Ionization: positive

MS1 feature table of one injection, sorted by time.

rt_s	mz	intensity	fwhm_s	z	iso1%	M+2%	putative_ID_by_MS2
803	748.895	2.5e5	8	-	-	-
803	628.606	2.4e5	10	1	46	-
805	596.602	5.9e5	8	1	54	13
805	789.689	4.9e5	8	1	55	16	SM 40:0;O2, C45H93N2O6P [M+H]+
805	760.722	2.9e5	7	1	53	-
805	1002.742	2.4e5	7	1	60	-
805	815.703	2.0e5	8	-	-	-
805	578.590	2.0e5	8	1	42	12
806	641.630	7.1e5	8	1	32	7
806	663.689	5.8e5	7	1	32	-
806	801.689	5.4e5	8	1	60	-
806	833.715	4.5e5	7	1	53	16
806	622.616	3.7e5	8	1	46	-
808	640.626	9.3e5	12	-	-	-	C40H81NO4 [M+H]+
808	662.684	6.0e5	10	-	-	-
810	520.574	9.8e5	10	1	31	6
810	666.642	7.2e5	26	-	-	-	C42H84NO4+
810	522.519	6.3e5	13	1	20	-
810	780.748	4.9e5	10	1	58	17
810	762.812	4.9e5	10	-	-	-
810	762.780	4.5e5	10	-	-	-
810	763.005	4.2e5	8	1	12	-
810	521.551	4.2e5	8	1	15	-
810	520.708	4.1e5	8	1	12	-
810	520.736	4.1e5	8	-	-	-
810	502.501	3.4e5	11	1	39	8
810	765.747	3.3e5	10	-	-	-
810	520.657	3.3e5	15	-	-	-
810	538.522	3.2e5	11	1	38	8
810	521.659	3.0e5	10	-	-	-
810	763.916	2.9e5	10	-	-	-
810	762.852	2.8e5	10	-	-	-
810	763.853	2.3e5	8	1	32	-
811	670.640	9.0e5	10	1	61	18	C41H83NO5 [M+H]+
811	520.502	4.8e5	6	-	-	-
811	763.783	4.7e5	6	-	-	-
811	520.549	4.7e5	11	-	-	-
811	762.975	4.6e5	8	1	19	-
811	512.200	4.4e5	11	1	25	6
811	652.627	4.3e5	8	1	47	-
